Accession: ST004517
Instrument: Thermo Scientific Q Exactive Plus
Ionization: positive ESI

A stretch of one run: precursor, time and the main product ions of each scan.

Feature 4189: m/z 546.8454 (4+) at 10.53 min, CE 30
ms2 = [
    (155.0990,220),
    (168.1066,85),
    (175.0963,100),
    (177.1120,999),
    (193.0494,461),
    (199.1252,374),
    (207.6385,120),
    (221.1383,608),
    (221.6395,105),
    (229.6517,188),
    (237.0757,513),
    (243.1512,288),
    (243.6512,109),
    (251.6645,214),
    (265.1643,205),
    (270.8397,96),
    (273.6781,120),
    (283.1748,120),
    (285.5156,104),
    (295.6907,84),
    (353.2166,85),
    (541.3345,83)
]

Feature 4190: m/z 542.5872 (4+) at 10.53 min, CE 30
ms2 = [
    (155.0990,173),
    (164.1041,82),
    (168.1070,86),
    (175.0963,93),
    (177.1120,999),
    (193.0495,135),
    (199.1251,376),
    (199.6271,90),
    (207.6384,98),
    (221.1384,625),
    (221.6396,99),
    (229.6516,156),
    (237.0757,291),
    (238.0789,112),
    (243.1512,305),
    (251.6642,138),
    (265.1643,171),
    (281.1020,145),
    (283.1748,108),
    (309.1907,74),
    (327.2016,78),
    (353.2165,78)
]

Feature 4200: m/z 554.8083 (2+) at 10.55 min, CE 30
ms2 = [
    (80.0547,58),
    (87.0441,172),
    (88.0231,43),
    (89.0597,690),
    (102.0674,49),
    (103.0388,41),
    (110.0361,168),
    (124.0807,30),
    (131.0702,40),
    (133.0858,383),
    (149.0233,169),
    (177.1120,162),
    (193.0494,467),
    (194.0528,37),
    (199.1252,33),
    (221.1384,71),
    (237.0757,999),
    (238.0791,100),
    (281.1018,60),
    (855.5132,32),
    (872.5424,49)
]

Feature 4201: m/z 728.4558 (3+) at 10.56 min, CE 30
ms2 = [
    (155.0986,231),
    (177.1119,999),
    (199.1249,330),
    (207.6385,182),
    (221.1384,601),
    (229.6520,313),
    (243.1516,231),
    (251.6644,362),
    (265.1638,177),
    (273.6777,202),
    (295.6911,119),
    (722.7812,440),
    (723.1155,573),
    (723.4496,356),
    (723.7835,161),
    (728.4569,751),
    (907.5734,110),
    (908.0616,115),
    (930.0812,133),
    (951.5847,129),
    (952.0942,121),
    (973.5999,123)
]

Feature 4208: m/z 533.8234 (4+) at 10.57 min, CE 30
ms2 = [
    (149.0232,73),
    (153.5994,56),
    (155.0989,277),
    (164.1046,95),
    (168.1068,165),
    (175.0964,92),
    (177.1121,999),
    (177.6138,61),
    (178.1149,57),
    (190.1200,76),
    (193.0495,145),
    (199.1253,306),
    (199.6270,80),
    (221.1386,443),
    (221.6401,60),
    (237.0760,196),
    (238.0788,61),
    (243.1515,155),
    (265.1639,107),
    (281.1017,85),
    (283.1742,102),
    (327.2020,70)
]

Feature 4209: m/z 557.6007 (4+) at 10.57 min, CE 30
ms2 = [
    (155.0989,243),
    (168.1068,113),
    (175.0967,96),
    (177.1120,999),
    (199.1252,358),
    (207.6389,124),
    (221.1384,659),
    (221.6396,95),
    (229.6517,192),
    (243.1513,296),
    (243.6530,77),
    (251.6647,211),
    (256.1641,91),
    (265.1642,224),
    (270.8396,127),
    (273.6776,188),
    (283.1745,105),
    (285.5158,102),
    (295.6908,78),
    (300.1895,78),
    (309.1909,96),
    (353.2169,84)
]

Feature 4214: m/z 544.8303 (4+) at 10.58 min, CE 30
ms2 = [
    (153.5991,41),
    (155.0989,267),
    (164.1044,86),
    (168.1068,140),
    (175.0963,85),
    (177.1120,999),
    (177.6138,69),
    (178.1153,63),
    (190.1196,69),
    (193.0495,45),
    (199.1252,366),
    (199.6268,79),
    (221.1385,461),
    (221.6400,67),
    (237.0757,119),
    (243.1515,129),
    (265.1645,88),
    (283.1753,108),
    (309.1909,40),
    (327.2014,76),
    (371.2279,71),
    (415.2534,55)
]

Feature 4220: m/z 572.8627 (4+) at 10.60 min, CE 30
ms2 = [
    (168.1066,85),
    (175.0967,106),
    (177.1120,999),
    (199.1251,352),
    (207.6385,157),
    (221.1384,622),
    (229.6517,225),
    (243.1514,285),
    (251.6645,262),
    (265.1644,186),
    (273.6771,161),
    (283.1749,90),
    (285.5157,116),
    (295.6903,122),
    (300.1913,179),
    (309.1912,85),
    (314.8655,105),
    (317.7036,96),
    (564.3514,160),
    (564.6021,160),
    (568.6088,113),
    (568.8576,126)
]

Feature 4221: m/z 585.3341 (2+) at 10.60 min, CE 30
ms2 = [
    (87.0440,121),
    (88.0231,42),
    (89.0597,582),
    (102.0675,35),
    (110.0361,150),
    (133.0857,381),
    (149.0233,232),
    (177.1120,117),
    (193.0493,999),
    (194.0528,72),
    (199.1251,37),
    (221.1385,59),
    (229.6517,40),
    (237.0756,888),
    (238.0790,79),
    (281.1017,71),
    (325.1287,46),
    (576.8220,98),
    (577.3240,53),
    (585.3376,76),
    (916.5681,90),
    (960.5937,44)
]

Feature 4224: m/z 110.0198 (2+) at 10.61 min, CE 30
ms2 = [
    (74.3500,138),
    (76.9236,138),
    (83.2429,144),
    (83.7520,165),
    (88.8856,144),
    (93.8872,156),
    (97.4240,999),
    (122.9299,140),
    (127.2751,139),
    (129.5555,133),
    (133.8554,175),
    (155.3374,141),
    (157.3156,174)
]

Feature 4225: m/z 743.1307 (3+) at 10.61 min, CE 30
ms2 = [
    (155.0988,239),
    (175.0960,132),
    (177.1121,988),
    (199.1249,296),
    (207.6391,225),
    (221.1384,678),
    (229.6517,356),
    (243.1510,246),
    (251.6648,357),
    (265.1642,136),
    (273.6779,280),
    (283.1743,163),
    (285.5155,121),
    (295.6912,153),
    (737.4551,614),
    (737.7894,532),
    (738.1241,476),
    (738.4595,107),
    (743.1312,999),
    (952.0951,160),
    (974.1170,134),
    (995.6190,108)
]

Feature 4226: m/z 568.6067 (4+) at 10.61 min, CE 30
ms2 = [
    (175.0963,102),
    (177.1120,999),
    (193.0494,634),
    (194.0531,81),
    (199.1251,408),
    (207.6390,128),
    (221.1383,614),
    (221.6400,93),
    (229.6515,215),
    (237.0757,882),
    (238.0788,132),
    (243.1514,314),
    (251.6647,162),
    (265.1641,169),
    (270.8395,91),
    (273.6783,127),
    (283.1748,96),
    (285.5149,115),
    (295.6911,100),
    (300.1904,88),
    (309.1914,96),
    (353.2173,95)
]

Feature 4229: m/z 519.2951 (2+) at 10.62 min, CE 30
ms2 = [
    (73.0287,60),
    (87.0441,109),
    (88.0231,125),
    (89.0597,706),
    (110.0361,999),
    (110.5378,86),
    (133.0857,396),
    (149.0233,94),
    (177.1120,119),
    (193.0494,247),
    (237.0756,133),
    (281.1018,254),
    (317.1589,68),
    (325.1282,181),
    (339.1724,67),
    (361.1852,66),
    (369.1539,133),
    (369.6990,80),
    (391.7118,68),
    (502.2700,108),
    (502.7713,59),
    (510.7829,119)
]

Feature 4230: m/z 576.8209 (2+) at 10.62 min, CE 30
ms2 = [
    (80.0546,60),
    (87.0441,189),
    (88.0232,47),
    (89.0597,751),
    (90.0629,35),
    (102.0674,64),
    (110.0361,208),
    (117.0545,132),
    (124.0805,44),
    (131.0701,41),
    (133.0858,444),
    (149.0233,180),
    (177.1120,180),
    (193.0494,557),
    (194.0530,36),
    (199.1251,36),
    (221.1382,95),
    (237.0756,999),
    (238.0793,92),
    (243.1517,35),
    (281.1020,73),
    (916.5685,52)
]

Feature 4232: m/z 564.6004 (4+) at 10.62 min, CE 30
ms2 = [
    (155.0990,205),
    (164.1042,90),
    (168.1067,128),
    (175.0963,108),
    (177.1120,999),
    (193.0492,80),
    (199.1251,410),
    (207.6387,114),
    (221.1384,738),
    (221.6398,94),
    (229.6515,173),
    (237.0755,161),
    (243.1514,304),
    (251.6646,130),
    (265.1645,224),
    (270.8393,88),
    (273.6776,102),
    (281.1023,81),
    (283.1743,101),
    (285.5156,87),
    (309.1914,93),
    (327.2014,78)
]

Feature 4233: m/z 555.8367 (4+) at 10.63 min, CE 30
ms2 = [
    (155.0989,293),
    (155.6008,55),
    (164.1045,89),
    (168.1067,153),
    (175.0965,95),
    (177.1120,999),
    (177.6138,66),
    (178.1151,69),
    (190.1197,89),
    (199.1251,438),
    (199.6267,96),
    (221.1384,562),
    (221.6400,76),
    (237.0762,76),
    (243.1514,158),
    (243.6525,47),
    (265.1644,116),
    (283.1749,112),
    (327.2020,81),
    (371.2281,71),
    (415.2531,61),
    (459.2809,53)
]

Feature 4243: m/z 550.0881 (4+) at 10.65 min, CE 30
ms2 = [
    (155.0991,294),
    (164.1048,81),
    (168.1068,120),
    (175.0967,130),
    (177.1122,999),
    (178.1156,73),
    (199.1251,390),
    (199.6273,87),
    (221.1386,670),
    (221.6399,148),
    (229.6521,178),
    (236.6413,86),
    (237.0751,105),
    (243.1512,344),
    (251.6650,96),
    (258.6543,99),
    (265.1643,172),
    (270.8395,94),
    (273.6773,77),
    (283.1748,135),
    (309.1918,86),
    (353.2179,79)
]

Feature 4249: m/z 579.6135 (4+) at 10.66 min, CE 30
ms2 = [
    (168.1069,97),
    (175.0965,93),
    (177.1121,999),
    (199.1252,370),
    (199.6273,85),
    (207.6389,132),
    (221.1385,590),
    (221.6399,110),
    (229.6517,228),
    (243.1516,296),
    (251.6647,219),
    (265.1646,207),
    (270.8401,113),
    (273.6776,172),
    (283.1750,120),
    (285.5159,145),
    (295.6911,100),
    (300.1917,105),
    (309.1907,76),
    (317.7053,77),
    (327.2017,90),
    (353.2173,90)
]

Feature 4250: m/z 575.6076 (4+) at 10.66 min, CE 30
ms2 = [
    (168.1070,104),
    (175.0962,98),
    (177.1121,999),
    (193.0497,88),
    (199.1253,457),
    (199.6273,78),
    (207.6388,95),
    (221.1386,682),
    (221.6398,122),
    (229.6517,204),
    (237.0757,153),
    (243.1517,319),
    (243.6526,83),
    (251.6646,149),
    (256.1650,76),
    (265.1645,198),
    (270.8400,87),
    (273.6780,121),
    (283.1754,113),
    (285.5156,94),
    (309.1909,83),
    (353.2180,77)
]

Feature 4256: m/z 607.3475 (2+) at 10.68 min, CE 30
ms2 = [
    (87.0441,139),
    (88.0231,42),
    (89.0597,554),
    (102.0675,42),
    (110.0362,220),
    (133.0858,397),
    (149.0233,262),
    (177.1121,144),
    (193.0495,984),
    (194.0528,60),
    (221.1387,67),
    (237.0757,999),
    (238.0791,85),
    (281.1019,82),
    (325.1285,53),
    (369.1542,45),
    (589.8294,42),
    (598.8356,107),
    (599.3384,47),
    (607.3497,90),
    (960.5960,83),
    (1004.6202,41)
]

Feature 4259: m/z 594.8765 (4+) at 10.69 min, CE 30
ms2 = [
    (177.1122,999),
    (199.1253,388),
    (207.6386,153),
    (221.1387,627),
    (221.6405,120),
    (229.6521,280),
    (243.1513,271),
    (251.6648,216),
    (256.1639,109),
    (265.1649,180),
    (270.8395,114),
    (273.6778,213),
    (283.1746,129),
    (285.5160,163),
    (300.1915,120),
    (309.1902,101),
    (317.7037,107),
    (586.3657,189),
    (586.6151,229),
    (590.6219,229),
    (590.8720,312),
    (591.1215,164)
]

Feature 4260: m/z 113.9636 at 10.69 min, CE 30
ms2 = [
    (55.4501,516),
    (69.4994,999),
    (75.5795,504),
    (97.4244,795)
]

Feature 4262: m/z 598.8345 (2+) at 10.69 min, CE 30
ms2 = [
    (87.0441,152),
    (88.0232,59),
    (89.0597,572),
    (102.0675,43),
    (110.0362,197),
    (131.0701,36),
    (133.0859,379),
    (149.0233,186),
    (177.1121,153),
    (193.0495,557),
    (194.0533,41),
    (199.1252,42),
    (221.1385,80),
    (237.0758,999),
    (238.0791,94),
    (281.1018,76),
    (325.1278,37),
    (369.1544,43),
    (960.5999,54)
]

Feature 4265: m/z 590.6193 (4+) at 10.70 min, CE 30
ms2 = [
    (175.0966,62),
    (177.1120,564),
    (193.0494,349),
    (199.1252,211),
    (207.6385,70),
    (221.1384,379),
    (221.6395,55),
    (229.6517,140),
    (237.0757,999),
    (238.0792,123),
    (243.1513,152),
    (251.6647,111),
    (265.1642,103),
    (270.8399,65),
    (273.6778,92),
    (281.1019,70),
    (283.1747,63),
    (285.5156,78),
    (295.6912,68),
    (343.1651,59),
    (353.2180,56),
    (585.3581,62)
]

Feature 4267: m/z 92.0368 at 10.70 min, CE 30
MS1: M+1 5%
ms2 = [
    (52.0188,999),
    (61.9684,234),
    (89.0021,606)
]

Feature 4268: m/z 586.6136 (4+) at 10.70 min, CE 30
ms2 = [
    (168.1068,105),
    (175.0959,112),
    (177.1120,999),
    (193.0494,105),
    (199.1251,378),
    (207.6387,122),
    (221.1384,695),
    (221.6402,131),
    (229.6513,161),
    (237.0757,245),
    (238.0791,92),
    (243.1514,283),
    (243.6532,92),
    (251.6645,152),
    (265.1642,205),
    (270.8399,139),
    (273.6777,121),
    (281.1018,97),
    (283.1750,117),
    (285.5156,118),
    (295.6917,88),
    (309.1911,86)
]

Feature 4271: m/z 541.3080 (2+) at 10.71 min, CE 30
ms2 = [
    (87.0440,183),
    (88.0231,136),
    (89.0597,929),
    (103.0388,103),
    (110.0361,999),
    (110.5378,93),
    (133.0857,548),
    (149.0233,112),
    (176.0755,86),
    (177.1120,208),
    (193.0492,242),
    (237.0755,162),
    (281.1017,275),
    (325.1281,185),
    (339.1717,76),
    (369.1537,126),
    (369.6987,84),
    (391.7123,92),
    (413.1804,77),
    (524.2823,113),
    (532.7955,165),
    (533.2975,78)
]

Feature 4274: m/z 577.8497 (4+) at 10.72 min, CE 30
ms2 = [
    (164.1042,90),
    (168.1068,153),
    (175.0964,98),
    (177.1120,999),
    (177.6138,63),
    (178.1154,59),
    (190.1195,85),
    (193.0490,49),
    (199.1250,451),
    (199.6268,96),
    (219.1231,37),
    (221.1384,507),
    (221.6402,72),
    (237.0754,68),
    (243.1513,139),
    (265.1642,136),
    (283.1752,102),
    (309.1903,59),
    (327.2013,88),
    (353.2174,37),
    (371.2276,63),
    (415.2545,66)
]

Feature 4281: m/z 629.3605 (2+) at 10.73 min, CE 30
ms2 = [
    (87.0441,117),
    (88.0231,40),
    (89.0597,510),
    (110.0362,186),
    (133.0858,375),
    (149.0233,235),
    (177.1122,132),
    (193.0495,999),
    (194.0528,58),
    (221.1385,58),
    (229.6517,36),
    (237.0758,860),
    (238.0792,72),
    (251.6648,41),
    (281.1020,76),
    (325.1284,57),
    (369.1540,39),
    (620.8480,122),
    (621.3514,58),
    (629.3627,123),
    (1004.6217,72),
    (1048.6467,41)
]

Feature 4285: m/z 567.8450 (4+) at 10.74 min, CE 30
ms2 = [
    (175.0965,124),
    (177.1119,999),
    (191.0915,102),
    (193.0497,158),
    (199.1251,390),
    (199.6268,87),
    (207.6379,74),
    (219.1235,91),
    (221.1382,593),
    (228.1276,79),
    (229.6516,101),
    (237.0751,227),
    (243.1514,229),
    (250.1418,66),
    (251.6640,136),
    (265.1637,170),
    (273.6784,84),
    (281.1017,166),
    (283.1751,114),
    (285.5135,64),
    (325.1280,273),
    (369.1544,85)
]

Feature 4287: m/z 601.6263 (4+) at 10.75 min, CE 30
ms2 = [
    (168.1067,93),
    (175.0965,98),
    (177.1120,999),
    (199.1251,354),
    (207.6387,141),
    (221.1384,598),
    (221.6395,85),
    (229.6516,234),
    (243.1512,270),
    (243.6530,74),
    (251.6646,224),
    (265.1643,157),
    (270.8397,129),
    (273.6779,173),
    (283.1747,130),
    (285.5157,130),
    (295.6911,117),
    (300.1913,100),
    (314.8662,78),
    (317.7033,78),
    (327.2004,78),
    (353.2169,101)
]

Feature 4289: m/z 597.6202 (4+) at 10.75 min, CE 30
ms2 = [
    (168.1067,109),
    (175.0960,101),
    (177.1119,999),
    (193.0491,89),
    (199.1250,383),
    (207.6385,110),
    (221.1384,674),
    (221.6398,105),
    (229.6515,202),
    (237.0756,114),
    (243.1513,293),
    (251.6643,146),
    (265.1644,208),
    (270.8396,119),
    (273.6777,105),
    (283.1746,119),
    (285.5155,93),
    (300.1909,83),
    (300.5262,72),
    (309.1915,87),
    (353.2166,84),
    (397.2419,73)
]

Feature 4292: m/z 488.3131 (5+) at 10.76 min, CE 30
ms2 = [
    (168.1069,148),
    (175.0962,86),
    (177.1121,999),
    (178.1154,79),
    (199.1251,385),
    (207.6384,121),
    (221.1384,596),
    (221.6405,86),
    (229.6509,103),
    (243.1512,226),
    (243.6531,100),
    (251.6646,173),
    (265.1634,156),
    (270.8395,92),
    (273.6769,109),
    (283.1750,129),
    (285.5150,109),
    (295.6905,78),
    (300.1932,114),
    (309.1913,88),
    (317.7027,127),
    (327.2007,79)
]

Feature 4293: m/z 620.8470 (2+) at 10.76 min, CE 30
ms2 = [
    (87.0441,129),
    (88.0232,45),
    (89.0597,524),
    (102.0673,33),
    (110.0361,227),
    (117.0544,37),
    (131.0700,33),
    (133.0858,361),
    (149.0233,162),
    (177.1120,151),
    (193.0494,516),
    (194.0526,33),
    (221.1384,72),
    (237.0756,999),
    (238.0792,89),
    (281.1019,82),
    (325.1280,48),
    (369.1535,36),
    (1004.6184,61)
]

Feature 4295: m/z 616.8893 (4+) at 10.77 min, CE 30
ms2 = [
    (175.0965,100),
    (177.1120,999),
    (199.1252,284),
    (207.6387,109),
    (221.1386,492),
    (229.6516,173),
    (243.1515,268),
    (251.6642,286),
    (265.1650,168),
    (270.8398,106),
    (273.6779,165),
    (283.1741,103),
    (285.5157,142),
    (295.6909,154),
    (300.1906,136),
    (317.7037,135),
    (608.3781,134),
    (608.6284,214),
    (608.8780,117),
    (612.6325,157),
    (612.8848,293),
    (613.1343,180)
]

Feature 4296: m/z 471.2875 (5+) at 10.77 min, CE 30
ms2 = [
    (164.1040,150),
    (166.6073,44),
    (168.1068,145),
    (175.0967,59),
    (175.6123,54),
    (177.1119,999),
    (177.6136,69),
    (178.1153,75),
    (190.1206,39),
    (199.1251,341),
    (199.6267,92),
    (221.1384,430),
    (221.6395,66),
    (239.1494,59),
    (243.1512,127),
    (265.1633,56),
    (283.1742,141),
    (309.1899,50),
    (327.2001,99),
    (371.2280,79),
    (415.2550,53),
    (459.2780,43)
]

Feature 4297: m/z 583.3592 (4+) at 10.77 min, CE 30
ms2 = [
    (168.1066,116),
    (175.0970,164),
    (177.1119,999),
    (193.0495,283),
    (199.1248,305),
    (207.6385,95),
    (221.1383,573),
    (221.6398,95),
    (229.6516,155),
    (235.1180,78),
    (236.6411,99),
    (237.0757,823),
    (243.1514,258),
    (251.6645,183),
    (256.1636,85),
    (258.6545,84),
    (265.1649,174),
    (281.1017,100),
    (283.1748,87),
    (309.1911,100),
    (353.2170,95),
    (930.5474,128)
]

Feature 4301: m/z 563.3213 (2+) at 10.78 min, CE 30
ms2 = [
    (87.0441,121),
    (88.0231,142),
    (89.0596,722),
    (103.0388,63),
    (110.0361,999),
    (110.5378,98),
    (133.0857,422),
    (149.0232,104),
    (176.0754,66),
    (177.1119,134),
    (193.0493,285),
    (237.0756,130),
    (281.1017,261),
    (325.1281,178),
    (339.1725,66),
    (369.1541,120),
    (369.6984,77),
    (391.7122,79),
    (413.1799,68),
    (413.7254,63),
    (546.2951,72),
    (554.8092,135)
]

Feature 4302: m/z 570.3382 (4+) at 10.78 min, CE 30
ms2 = [
    (168.1064,138),
    (175.0960,186),
    (177.1120,999),
    (193.0495,349),
    (199.1252,314),
    (221.1385,492),
    (221.6403,97),
    (237.0756,267),
    (243.1506,191),
    (251.0552,255),
    (265.1648,112),
    (281.1014,319),
    (283.1740,101),
    (325.1282,248),
    (369.1550,87),
    (464.7416,123),
    (486.7542,134),
    (487.2554,90),
    (508.7688,92),
    (552.7932,119),
    (553.2947,85),
    (561.7990,101)
]

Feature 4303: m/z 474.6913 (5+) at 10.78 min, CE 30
ms2 = [
    (168.1069,219),
    (175.0960,128),
    (177.1120,999),
    (178.1161,77),
    (190.1191,87),
    (193.0489,64),
    (197.6248,64),
    (199.1250,388),
    (220.6731,61),
    (221.1387,703),
    (237.0746,134),
    (243.1510,211),
    (265.1642,96),
    (280.1669,79),
    (283.1748,197),
    (325.1275,75),
    (327.2018,97),
    (459.2810,88),
    (676.7335,65),
    (679.4092,78),
    (696.4330,71),
    (722.6702,67)
]

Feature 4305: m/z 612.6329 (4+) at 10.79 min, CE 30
ms2 = [
    (168.1067,45),
    (175.0964,62),
    (177.1120,557),
    (193.0494,289),
    (199.1251,196),
    (207.6386,65),
    (221.1384,336),
    (221.6399,56),
    (229.6516,144),
    (237.0757,999),
    (238.0789,140),
    (243.1516,153),
    (251.6644,110),
    (265.1646,80),
    (270.8403,55),
    (273.6777,89),
    (281.1020,97),
    (283.1752,64),
    (285.5155,63),
    (295.6909,50),
    (314.8663,46),
    (327.2005,51)
]

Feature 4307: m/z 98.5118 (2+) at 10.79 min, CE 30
ms2 = [
    (52.8014,66),
    (53.0392,79),
    (53.3747,73),
    (54.4023,75),
    (55.0549,138),
    (57.9354,198),
    (67.8366,620),
    (70.0657,75),
    (72.9375,196),
    (79.0545,344),
    (81.0701,999),
    (83.1497,69),
    (87.0040,227),
    (88.6402,70),
    (90.9476,93),
    (93.3534,75),
    (108.6711,75),
    (113.9635,184),
    (116.9718,92),
    (122.6884,71),
    (165.0671,75),
    (166.4111,80)
]

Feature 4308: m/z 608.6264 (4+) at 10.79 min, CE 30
ms2 = [
    (168.1066,108),
    (175.0963,111),
    (177.1120,999),
    (180.1017,192),
    (199.1252,380),
    (199.6266,78),
    (207.6387,98),
    (221.1385,647),
    (221.6400,120),
    (229.6518,162),
    (237.0756,87),
    (243.1516,265),
    (243.6527,79),
    (251.6643,160),
    (265.1644,219),
    (270.8402,81),
    (273.6778,92),
    (283.1750,114),
    (285.5159,89),
    (303.1700,154),
    (309.1914,94),
    (353.2169,77)
]

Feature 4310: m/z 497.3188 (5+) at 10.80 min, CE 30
ms2 = [
    (177.1120,999),
    (199.1250,453),
    (199.6264,83),
    (207.6386,132),
    (221.1384,670),
    (221.6409,82),
    (229.6516,211),
    (243.1514,302),
    (251.6646,191),
    (256.1632,100),
    (265.1643,182),
    (270.8401,85),
    (273.6769,154),
    (283.1751,110),
    (285.5152,120),
    (295.6909,132),
    (300.1910,127),
    (309.1913,98),
    (317.7044,116),
    (327.2001,89),
    (353.2166,95),
    (547.3353,81)
]

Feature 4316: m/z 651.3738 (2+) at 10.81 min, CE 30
ms2 = [
    (102.0676,40),
    (110.0362,193),
    (117.0909,30),
    (133.0858,360),
    (149.0234,217),
    (177.1120,125),
    (193.0495,849),
    (194.0527,54),
    (221.1386,69),
    (237.0758,999),
    (238.0791,77),
    (243.1517,34),
    (251.6647,31),
    (281.1021,92),
    (325.1284,44),
    (369.1545,56),
    (633.8571,31),
    (642.8616,103),
    (643.3640,58),
    (651.3749,153),
    (1048.6486,67)
]

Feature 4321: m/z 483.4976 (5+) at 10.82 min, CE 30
ms2 = [
    (168.1070,167),
    (175.0959,102),
    (177.1121,999),
    (177.6136,63),
    (178.1158,95),
    (190.1204,85),
    (199.1252,403),
    (199.6262,100),
    (214.0816,56),
    (221.1384,631),
    (221.6405,152),
    (239.1483,60),
    (243.1499,236),
    (243.6544,63),
    (265.1654,146),
    (270.8396,63),
    (283.1739,99),
    (309.1916,67),
    (317.7030,59),
    (327.2014,97),
    (415.2522,100),
    (1290.5331,64)
]

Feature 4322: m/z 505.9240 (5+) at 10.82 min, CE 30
ms2 = [
    (177.1120,999),
    (199.1252,359),
    (207.0652,521),
    (207.6386,104),
    (221.1384,591),
    (229.6519,207),
    (243.1514,271),
    (251.6647,183),
    (265.1646,154),
    (270.8399,133),
    (273.6779,121),
    (283.1753,106),
    (285.5153,156),
    (295.6913,118),
    (300.1910,119),
    (314.8658,94),
    (317.7042,92),
    (339.7162,95),
    (353.2170,93),
    (489.2324,90),
    (547.3335,87),
    (591.3650,96)
]

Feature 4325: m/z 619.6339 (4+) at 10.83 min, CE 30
ms2 = [
    (175.0964,127),
    (177.1121,999),
    (193.0500,120),
    (199.1252,505),
    (207.6386,135),
    (221.1386,714),
    (221.6402,103),
    (229.6519,205),
    (237.0757,172),
    (243.1516,316),
    (243.6526,88),
    (251.6645,209),
    (256.1652,103),
    (265.1644,236),
    (270.8398,94),
    (271.1749,87),
    (273.6780,130),
    (283.1751,154),
    (285.5161,155),
    (309.1911,94),
    (353.2180,92),
    (616.1283,143)
]

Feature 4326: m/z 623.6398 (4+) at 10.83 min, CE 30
ms2 = [
    (175.0968,94),
    (177.1121,999),
    (199.1252,354),
    (199.6271,75),
    (207.6386,145),
    (221.1386,677),
    (221.6394,89),
    (229.6519,260),
    (243.1515,310),
    (243.6532,85),
    (251.6645,259),
    (265.1647,177),
    (270.8399,114),
    (273.6780,176),
    (283.1748,125),
    (285.5157,119),
    (295.6913,129),
    (300.1913,104),
    (309.1912,87),
    (317.7053,82),
    (320.5431,75),
    (353.2169,122)
]

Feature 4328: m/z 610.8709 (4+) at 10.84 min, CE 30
ms2 = [
    (168.1069,154),
    (175.0967,112),
    (177.1121,999),
    (177.6138,72),
    (178.1151,58),
    (190.1197,77),
    (199.1253,401),
    (199.6271,86),
    (219.1228,52),
    (221.1386,489),
    (221.6400,88),
    (237.0755,70),
    (239.1484,45),
    (243.1517,184),
    (243.6535,52),
    (250.4900,36),
    (265.1644,123),
    (283.1747,114),
    (309.1902,46),
    (327.2022,82),
    (371.2283,57),
    (415.2550,55)
]

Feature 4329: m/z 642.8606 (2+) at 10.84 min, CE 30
ms2 = [
    (89.0597,386),
    (110.0362,207),
    (133.0858,300),
    (149.0234,140),
    (177.1120,118),
    (193.0495,363),
    (199.1253,31),
    (221.1383,57),
    (237.0758,999),
    (238.0792,73),
    (281.1019,83),
    (325.1283,38),
    (369.1544,41),
    (1048.6466,59)
]

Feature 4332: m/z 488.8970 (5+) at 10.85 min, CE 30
ms2 = [
    (168.1068,171),
    (175.0965,67),
    (175.6122,43),
    (177.1122,967),
    (177.6131,45),
    (178.1159,83),
    (190.1203,58),
    (197.6257,31),
    (199.1254,362),
    (199.6268,93),
    (207.0654,999),
    (221.1385,471),
    (221.6405,80),
    (243.1517,158),
    (265.1641,117),
    (283.1765,95),
    (327.2021,91),
    (353.2176,34),
    (371.2287,77),
    (415.2537,94),
    (459.2806,55)
]

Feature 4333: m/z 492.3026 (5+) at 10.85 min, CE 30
ms2 = [
    (175.0966,82),
    (175.6121,41),
    (177.1121,999),
    (177.6141,52),
    (178.1159,63),
    (190.1199,88),
    (199.1252,444),
    (199.6266,64),
    (221.1385,550),
    (221.6397,106),
    (229.6522,69),
    (239.1481,47),
    (243.1514,208),
    (243.6533,63),
    (251.6645,54),
    (265.1648,143),
    (283.1759,117),
    (309.1926,38),
    (327.2019,53),
    (353.2172,50),
    (371.2278,77),
    (415.2547,62)
]

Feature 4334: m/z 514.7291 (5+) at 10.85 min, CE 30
ms2 = [
    (177.1121,999),
    (199.1253,423),
    (207.6389,115),
    (221.1386,691),
    (221.6404,99),
    (229.6518,164),
    (243.1517,279),
    (251.6645,148),
    (256.1646,97),
    (265.1651,152),
    (270.8402,104),
    (273.6780,131),
    (283.1756,118),
    (285.5157,127),
    (295.6913,82),
    (300.1910,98),
    (309.1908,102),
    (314.8666,97),
    (317.7044,95),
    (507.9189,88),
    (508.1200,85),
    (591.3614,82)
]

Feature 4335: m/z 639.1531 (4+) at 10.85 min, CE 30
ms2 = [
    (177.1121,999),
    (199.1254,339),
    (207.6390,128),
    (221.1385,520),
    (229.6519,207),
    (243.1518,215),
    (251.6645,206),
    (265.1642,163),
    (273.6777,171),
    (283.1743,104),
    (295.6913,129),
    (305.8666,102),
    (317.7050,93),
    (320.5416,93),
    (630.3903,124),
    (630.6418,156),
    (630.8895,105),
    (634.6478,219),
    (634.8981,395),
    (635.1492,207),
    (635.3958,118),
    (639.1537,195)
]

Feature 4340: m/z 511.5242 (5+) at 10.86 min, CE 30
ms2 = [
    (177.1122,999),
    (178.1148,80),
    (199.1253,326),
    (199.6269,105),
    (207.6389,105),
    (221.1385,572),
    (221.6400,117),
    (229.6519,165),
    (243.1517,252),
    (243.6533,97),
    (251.6648,205),
    (256.1647,97),
    (265.1647,195),
    (270.8404,127),
    (273.6774,140),
    (283.1747,105),
    (285.5148,140),
    (285.8505,86),
    (295.6901,88),
    (300.1911,110),
    (309.1897,99),
    (314.8663,75)
]

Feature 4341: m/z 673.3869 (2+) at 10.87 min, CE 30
ms2 = [
    (110.0362,210),
    (117.0909,31),
    (133.0859,402),
    (149.0234,291),
    (177.1122,121),
    (193.0495,999),
    (194.0528,74),
    (221.1382,45),
    (229.6516,41),
    (237.0758,926),
    (238.0790,74),
    (251.6651,45),
    (281.1021,87),
    (325.1282,63),
    (369.1547,57),
    (655.8687,32),
    (664.8752,117),
    (665.3751,44),
    (673.3882,216),
    (1092.6769,62)
]

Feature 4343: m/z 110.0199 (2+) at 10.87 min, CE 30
ms2 = [
    (53.4757,322),
    (62.6478,272),
    (97.4213,999),
    (107.6627,300),
    (202.8249,250)
]

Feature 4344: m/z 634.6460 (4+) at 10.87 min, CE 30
ms2 = [
    (175.0960,112),
    (177.1120,999),
    (193.0494,209),
    (199.1252,356),
    (199.6265,103),
    (207.6382,139),
    (221.1384,648),
    (221.6393,96),
    (229.6520,251),
    (237.0757,598),
    (243.1514,263),
    (251.6645,217),
    (265.1643,188),
    (270.8393,130),
    (273.6779,180),
    (281.1020,336),
    (283.1749,151),
    (285.5157,123),
    (295.6909,93),
    (300.1916,104),
    (327.2007,96),
    (353.2174,98)
]

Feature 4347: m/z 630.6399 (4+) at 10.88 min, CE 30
ms2 = [
    (175.0966,120),
    (177.1121,999),
    (193.0496,88),
    (199.1252,380),
    (199.6268,89),
    (207.6390,163),
    (221.1385,666),
    (221.6407,90),
    (229.6520,201),
    (243.1515,320),
    (243.6529,77),
    (251.6647,170),
    (256.1656,85),
    (265.1646,195),
    (270.8396,97),
    (273.6778,119),
    (283.1748,97),
    (285.5168,89),
    (300.1909,130),
    (327.2016,80),
    (353.2183,89),
    (627.1343,103)
]

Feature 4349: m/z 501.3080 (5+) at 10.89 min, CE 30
ms2 = [
    (175.0968,104),
    (177.1122,999),
    (177.6137,49),
    (178.1153,64),
    (190.1203,99),
    (193.0494,53),
    (199.1253,402),
    (199.6267,98),
    (207.6386,50),
    (221.1386,528),
    (221.6404,102),
    (229.6517,65),
    (243.1516,253),
    (243.6532,71),
    (265.1651,147),
    (270.8395,51),
    (283.1752,110),
    (309.1907,51),
    (327.2018,81),
    (371.2287,69),
    (415.2549,53),
    (547.3347,49)
]

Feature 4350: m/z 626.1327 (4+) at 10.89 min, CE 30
ms2 = [
    (175.0963,111),
    (177.1122,999),
    (177.6137,51),
    (190.1191,76),
    (199.1252,472),
    (199.6270,89),
    (207.6390,57),
    (221.1385,645),
    (221.6398,127),
    (229.6514,107),
    (243.1515,263),
    (243.6534,66),
    (251.6651,93),
    (256.1628,70),
    (265.1646,239),
    (270.8391,66),
    (283.1750,131),
    (285.5159,73),
    (309.1923,71),
    (327.2015,74),
    (353.2176,67),
    (415.2552,54)
]

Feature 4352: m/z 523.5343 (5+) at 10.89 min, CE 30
ms2 = [
    (199.1252,646),
    (207.6386,149),
    (221.1384,999),
    (229.6516,276),
    (243.1516,360),
    (251.6646,241),
    (265.1645,271),
    (270.8401,186),
    (273.6779,172),
    (283.1750,148),
    (285.5153,201),
    (295.6909,182),
    (300.1911,185),
    (319.2418,161),
    (337.2524,458),
    (353.2167,143),
    (452.2793,159),
    (469.3059,526),
    (470.3101,167),
    (487.3170,341),
    (505.3272,233),
    (516.9238,181)
]
